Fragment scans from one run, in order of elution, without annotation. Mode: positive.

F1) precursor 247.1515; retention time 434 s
over 25%: 124.0591 | up to 25%: 83.0257, 98.0290, 107.0308, 120.0528, 125.0630, 148.0636, 154.0465, 165.0900, 189.0924

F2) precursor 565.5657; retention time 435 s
over 25%: 282.2656, 310.2992 | up to 25%: 281.2808, 283.2686, 299.2922, 300.3000, 309.3163, 311.3034, 327.3247, 565.5648

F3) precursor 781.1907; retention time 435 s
over 25%: 781.1912 | up to 25%: 223.0471, 299.0497, 300.0503, 301.0502, 355.0608, 356.0617, 357.0591, 360.0207, 373.0911

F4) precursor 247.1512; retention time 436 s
over 25%: 124.0595, 148.0620 | up to 25%: 70.0294, 83.0269, 107.0299, 120.0522, 125.0617, 149.0642, 154.0481, 165.0902

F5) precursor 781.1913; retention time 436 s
over 25%: 781.1894 | up to 25%: 223.0459, 299.0497, 300.0492, 301.0490, 355.0601, 356.0605, 357.0584, 359.0204, 360.0213

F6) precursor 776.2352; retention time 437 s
over 25%: 223.0465, 284.9970, 299.0511, 355.0608, 356.0611, 359.0209 | up to 25%: 357.0578, 371.0933, 429.0820, 603.5339

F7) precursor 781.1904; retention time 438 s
over 25%: 781.1895 | up to 25%: 284.9989, 299.0488, 300.0502, 301.0494, 355.0613, 356.0625, 357.0607, 359.0192, 361.0197

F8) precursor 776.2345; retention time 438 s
over 25%: 223.0467, 284.9967, 299.0515, 355.0607, 356.0614, 359.0194, 371.0922 | up to 25%: 300.0502, 360.0218, 429.0830

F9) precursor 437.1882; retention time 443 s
over 25%: 437.1865 | up to 25%: 184.8673, 229.1351, 267.0983

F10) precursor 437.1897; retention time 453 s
over 25%: 437.1881 | up to 25%: 184.8721, 267.0995, 326.2038, 335.1579, 435.2097

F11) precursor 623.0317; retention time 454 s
over 25%: 477.9854, 540.0044, 558.0151, 623.0316 | up to 25%: 331.9443, 393.9637, 413.9707, 415.9668, 455.9832, 475.9902

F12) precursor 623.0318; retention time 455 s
over 25%: 477.9853, 540.0043, 558.0153, 623.0313 | up to 25%: 331.9435, 393.9631, 413.9702, 415.9667, 455.9819, 475.9890

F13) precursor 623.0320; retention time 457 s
over 25%: 393.9625, 475.9889, 477.9855, 540.0044, 558.0138, 623.0308 | up to 25%: 331.9439, 413.9702, 415.9662, 455.9822

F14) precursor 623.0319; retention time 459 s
over 25%: 477.9859, 540.0045, 558.0147, 623.0323 | up to 25%: 331.9447, 393.9644, 413.9699, 415.9663, 455.9819, 475.9894

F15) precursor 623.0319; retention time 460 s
over 25%: 393.9630, 475.9901, 477.9859, 540.0046, 558.0153, 623.0319 | up to 25%: 331.9437, 413.9698, 415.9654, 455.9833

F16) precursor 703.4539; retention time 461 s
over 25%: 194.9828 | up to 25%: 176.9710, 195.9872, 211.1917, 355.0601, 509.4540, 510.4533, 511.4669, 531.4370, 703.4528

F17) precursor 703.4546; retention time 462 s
over 25%: 194.9830 | up to 25%: 195.9857, 211.1878, 299.0486, 355.0606, 509.4514, 510.4614, 531.4229, 701.4375, 703.4567

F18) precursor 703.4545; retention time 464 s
over 25%: 194.9830 | up to 25%: 195.9841, 196.9872, 211.1890, 355.0593, 479.2315, 509.4544, 510.4606, 531.4390, 703.4590

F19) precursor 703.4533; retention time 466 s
over 25%: 194.9829 | up to 25%: 195.9868, 211.1898, 299.0483, 355.0616, 509.4509, 510.4597, 511.4640, 531.4379, 703.4538

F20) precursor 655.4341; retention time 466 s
over 25%: 445.2680, 460.2894, 461.2929, 655.4327 | up to 25%: 107.9373, 255.1212, 443.2900, 446.2700, 462.2999, 551.3190

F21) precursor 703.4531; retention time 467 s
over 25%: 194.9825 | up to 25%: 137.1054, 176.9710, 195.9861, 211.1886, 355.0611, 509.4515, 510.4591, 531.4404, 703.4490

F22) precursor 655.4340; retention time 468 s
over 25%: 445.2646, 460.2902, 461.2954, 655.4340 | up to 25%: 244.1142, 255.1252, 417.2412, 443.2856, 446.2732, 478.3069

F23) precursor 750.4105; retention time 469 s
over 25%: 709.3824, 710.3859, 711.3811 | up to 25%: 693.3486, 712.3879, 713.3870, 750.4092

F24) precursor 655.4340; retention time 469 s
over 25%: 445.2659, 460.2917, 461.2939, 655.4332 | up to 25%: 107.9369, 158.9407, 228.1291, 443.2886, 446.2669, 653.2919

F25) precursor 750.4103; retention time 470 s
over 25%: 709.3821, 710.3846, 711.3795 | up to 25%: 575.4647, 693.3444, 695.3618, 712.3858, 713.3832, 747.4794, 750.3992

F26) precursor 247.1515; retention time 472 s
over 25%: 124.0592, 148.0625 | up to 25%: 83.0268, 98.0391, 103.0243, 107.0303, 125.0622, 154.0494, 165.0900, 189.0921

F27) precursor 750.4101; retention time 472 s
over 25%: 709.3815, 710.3851, 711.3809 | up to 25%: 653.3477, 693.3530, 695.3582, 712.3873, 713.3893, 750.4069

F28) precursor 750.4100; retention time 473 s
over 25%: 709.3818, 710.3855, 711.3813 | up to 25%: 693.3453, 694.3714, 695.3561, 696.3558, 712.3861, 713.3882, 750.4070

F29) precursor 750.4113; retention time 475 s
over 25%: 709.3820, 710.3854, 711.3824 | up to 25%: 693.3504, 694.3505, 695.3509, 709.2615, 712.3808, 713.3884, 750.4142

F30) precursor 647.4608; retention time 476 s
over 25%: 647.4611 | up to 25%: 291.1047, 347.1687, 385.2191, 441.2849, 442.2897, 479.2106, 591.3956, 608.4214, 609.4520

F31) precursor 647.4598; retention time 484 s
over 25%: 647.4588 | up to 25%: 147.0917, 158.9413, 235.0420, 347.1660, 348.1633, 441.2880, 442.2825, 587.5409, 591.4011

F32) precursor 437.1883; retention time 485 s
over 25%: 437.1893 | up to 25%: 90.9448, 185.8663, 267.1028, 377.1440, 435.2009

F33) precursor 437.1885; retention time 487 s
over 25%: 437.1875 | up to 25%: 90.9451, 179.0485, 193.0619, 209.0601, 267.0990, 435.2236

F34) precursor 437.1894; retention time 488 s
over 25%: 437.1875 | up to 25%: 211.1238, 267.1003, 435.2242, 435.2645

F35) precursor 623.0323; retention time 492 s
over 25%: 477.9843, 540.0032, 558.0154, 623.0321 | up to 25%: 331.9442, 393.9633, 413.9719, 415.9673, 455.9818, 475.9889

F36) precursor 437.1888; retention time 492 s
over 25%: 437.1878 | up to 25%: 267.1002, 326.2063, 435.2218, 435.2610, 435.3105

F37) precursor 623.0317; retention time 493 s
over 25%: 393.9622, 477.9855, 540.0035, 558.0140, 623.0331 | up to 25%: 331.9435, 413.9714, 415.9652, 455.9809, 475.9891

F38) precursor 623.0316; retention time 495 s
over 25%: 393.9644, 475.9899, 477.9865, 540.0043, 558.0132, 623.0320 | up to 25%: 413.9708, 415.9661, 455.9806, 541.0056

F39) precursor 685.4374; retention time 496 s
over 25%: 685.4365

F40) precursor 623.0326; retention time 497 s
over 25%: 477.9843, 540.0040, 558.0157, 623.0323 | up to 25%: 393.9632, 413.9722, 415.9650, 455.9795, 475.9894, 541.0054

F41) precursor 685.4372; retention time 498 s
over 25%: 685.4369

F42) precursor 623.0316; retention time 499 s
over 25%: 475.9890, 477.9833, 540.0037, 558.0140, 623.0318 | up to 25%: 331.9423, 393.9633, 413.9704, 415.9681, 455.9822

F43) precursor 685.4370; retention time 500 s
over 25%: 685.4365

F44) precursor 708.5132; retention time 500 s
over 25%: 495.2626, 496.2646, 551.3275, 552.3267, 607.3900, 608.3979, 663.4533, 664.4556 | up to 25%: 439.1984, 553.3289

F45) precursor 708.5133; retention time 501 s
over 25%: 495.2635, 496.2681, 551.3267, 552.3303, 607.3887, 608.3956, 663.4532, 664.4571 | up to 25%: 439.1974, 665.4594

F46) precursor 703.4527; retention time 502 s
over 25%: 194.9838, 495.2614, 551.3260, 607.3891, 663.4540, 703.4507 | up to 25%: 439.1980, 509.4508, 608.3934, 701.4156

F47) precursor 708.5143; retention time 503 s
over 25%: 495.2631, 496.2643, 551.3255, 552.3336, 607.3893, 608.3934, 663.4547, 664.4586 | up to 25%: 439.1982, 553.3329

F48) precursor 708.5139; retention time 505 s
over 25%: 495.2620, 496.2674, 551.3276, 552.3287, 607.3915, 608.3942, 663.4534, 664.4587 | up to 25%: 439.1989, 553.3319

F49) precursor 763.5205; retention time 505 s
over 25%: 101.0402 | up to 25%: 98.0396, 102.0423, 102.0964, 226.9364, 495.2618, 551.3307, 552.3304, 607.3915, 663.4501

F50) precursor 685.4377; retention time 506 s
over 25%: 685.4371

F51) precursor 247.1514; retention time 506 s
over 25%: 124.0597 | up to 25%: 83.0266, 107.0312, 120.0514, 125.0618, 148.0624, 149.0634, 154.0468, 165.0901, 189.0940

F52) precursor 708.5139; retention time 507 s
over 25%: 495.2625, 496.2647, 551.3276, 552.3290, 607.3912, 608.3924, 663.4559, 664.4570 | up to 25%: 439.1993, 609.3951

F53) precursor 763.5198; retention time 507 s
over 25%: 101.0406 | up to 25%: 64.9428, 102.0418, 102.0990, 158.9417, 495.2596, 551.3225, 607.3820, 608.3992, 663.4611

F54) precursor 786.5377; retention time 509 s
over 25%: 124.0590, 495.2619, 551.3262, 607.3900, 663.4528 | up to 25%: 105.0391, 122.0680, 496.2742, 552.3275, 608.3959

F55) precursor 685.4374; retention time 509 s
over 25%: 685.4374

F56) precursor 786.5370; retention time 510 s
over 25%: 122.0701, 124.0594, 495.2639, 551.3276, 607.3871, 663.4581 | up to 25%: 105.0391, 552.3276, 608.4005, 664.4564

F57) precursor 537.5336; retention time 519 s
over 25%: 282.2658, 283.2694 | up to 25%: 90.9441, 158.9415, 256.2477, 281.2820, 299.2942, 300.2986, 311.2870, 537.5317

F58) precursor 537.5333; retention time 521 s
over 25%: 282.2660 | up to 25%: 90.9447, 158.9400, 256.2466, 281.2819, 283.2693, 284.2811, 299.2932, 300.2968, 311.2824

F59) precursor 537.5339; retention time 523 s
over 25%: 282.2660 | up to 25%: 90.9437, 158.9413, 226.9352, 256.2498, 281.2844, 283.2686, 284.2798, 299.2919, 300.2958

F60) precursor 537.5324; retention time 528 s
over 25%: 282.2662, 283.2708 | up to 25%: 90.9447, 158.9409, 226.9337, 256.2477, 281.2810, 284.2804, 299.2927, 311.2822

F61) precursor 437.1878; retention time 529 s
over 25%: 437.1867 | up to 25%: 132.9599, 158.9389, 226.9348

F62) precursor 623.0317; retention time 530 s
over 25%: 455.9819, 477.9851, 540.0060, 558.0137, 623.0316 | up to 25%: 289.9302, 291.9271, 331.9445, 393.9638, 475.9873

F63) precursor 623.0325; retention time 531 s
over 25%: 455.9828, 475.9888, 477.9849, 540.0032, 558.0169, 623.0289 | up to 25%: 290.9141, 331.9418, 393.9643, 415.9615

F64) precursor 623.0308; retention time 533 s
over 25%: 475.9890, 477.9823, 540.0029, 558.0130, 623.0335 | up to 25%: 331.9419, 393.9632, 413.9726, 415.9641, 455.9808

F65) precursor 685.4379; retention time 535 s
over 25%: 685.4404 | up to 25%: 90.9429, 107.9389, 158.9401, 167.0355, 226.9333, 239.0791, 284.9946, 355.0575, 359.0218

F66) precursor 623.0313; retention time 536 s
over 25%: 477.9851, 540.0038, 558.0134, 623.0320 | up to 25%: 331.9438, 393.9612, 413.9755, 415.9677, 455.9806, 475.9900

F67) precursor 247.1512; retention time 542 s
over 25%: 124.0594 | up to 25%: 83.0269, 98.0290, 107.0302, 125.0620, 148.0628, 149.0629, 165.0904, 189.0932

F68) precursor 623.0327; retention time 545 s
over 25%: 477.9832, 540.0031, 558.0155, 623.0328 | up to 25%: 331.9424, 393.9663, 413.9721, 415.9681, 455.9813, 475.9889

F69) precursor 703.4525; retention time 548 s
over 25%: 194.9834 | up to 25%: 158.9429, 176.9718, 184.8690, 226.9343, 243.9332, 509.4532, 510.4558, 701.3896, 703.4539

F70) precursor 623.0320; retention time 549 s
over 25%: 477.9863, 540.0038, 558.0135, 623.0312 | up to 25%: 331.9443, 393.9639, 413.9705, 415.9649, 455.9817, 475.9909

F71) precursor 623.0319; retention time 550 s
over 25%: 477.9861, 540.0046, 558.0159, 623.0313 | up to 25%: 393.9629, 413.9708, 415.9645, 455.9827, 475.9905, 541.0049

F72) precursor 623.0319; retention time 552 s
over 25%: 477.9835, 540.0035, 558.0151, 623.0305 | up to 25%: 331.9449, 351.9529, 393.9633, 413.9733, 455.9814, 475.9892

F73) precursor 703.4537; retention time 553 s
over 25%: 194.9829 | up to 25%: 158.9402, 176.9715, 195.9855, 226.9352, 509.4533, 510.4581, 531.4390, 701.4019, 703.4486

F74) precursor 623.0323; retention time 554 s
over 25%: 477.9862, 540.0037, 558.0154, 623.0305 | up to 25%: 331.9435, 393.9643, 413.9693, 415.9704, 455.9834, 475.9900

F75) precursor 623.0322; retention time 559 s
over 25%: 393.9642, 477.9849, 540.0044, 558.0146, 623.0311 | up to 25%: 413.9705, 415.9657, 455.9825, 475.9889, 541.0074

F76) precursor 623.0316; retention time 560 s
over 25%: 393.9636, 477.9849, 540.0036, 558.0154, 623.0316 | up to 25%: 331.9431, 413.9702, 415.9673, 455.9827, 475.9886

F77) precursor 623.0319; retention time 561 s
over 25%: 455.9825, 475.9890, 477.9855, 540.0034, 558.0146, 623.0311 | up to 25%: 331.9442, 393.9627, 413.9700, 415.9653

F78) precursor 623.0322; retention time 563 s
over 25%: 393.9638, 475.9909, 477.9855, 540.0042, 558.0145, 623.0321 | up to 25%: 331.9439, 413.9715, 415.9666, 455.9841

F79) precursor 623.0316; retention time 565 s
over 25%: 477.9840, 540.0039, 558.0151, 623.0316 | up to 25%: 331.9433, 393.9627, 413.9708, 415.9655, 455.9833, 475.9897

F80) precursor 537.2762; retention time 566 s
over 25%: 70.0296, 129.0765, 169.1114, 263.1256 | up to 25%: 136.0515, 209.0761, 226.1369, 245.1117, 264.1285, 389.1781

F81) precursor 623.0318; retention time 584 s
over 25%: 393.9627, 477.9853, 540.0040, 558.0143, 623.0319 | up to 25%: 331.9435, 413.9703, 415.9655, 455.9826, 475.9893

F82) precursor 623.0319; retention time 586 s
over 25%: 477.9850, 540.0040, 558.0150, 623.0319 | up to 25%: 331.9432, 393.9636, 413.9701, 415.9663, 455.9825, 475.9886

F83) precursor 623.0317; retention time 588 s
over 25%: 477.9849, 540.0038, 558.0150, 623.0311 | up to 25%: 331.9435, 393.9632, 413.9706, 415.9660, 455.9821, 475.9897

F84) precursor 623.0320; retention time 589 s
over 25%: 477.9848, 540.0039, 558.0156, 623.0317 | up to 25%: 331.9436, 393.9634, 413.9701, 415.9666, 455.9825, 475.9897

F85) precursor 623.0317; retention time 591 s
over 25%: 477.9853, 540.0035, 558.0146, 623.0320 | up to 25%: 331.9438, 393.9632, 413.9710, 415.9665, 455.9827, 475.9888

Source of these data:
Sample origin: Staphylococcus sp.
MS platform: impact HD
Study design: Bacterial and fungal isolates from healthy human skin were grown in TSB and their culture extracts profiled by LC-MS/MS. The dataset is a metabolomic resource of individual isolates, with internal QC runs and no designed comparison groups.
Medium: TSB
Extract: SPE HLB, 100% MeOH elution
Material: culture extract of skin isolate
Setting: human skin isolate
Project: Human Skin Microbiome Isolates
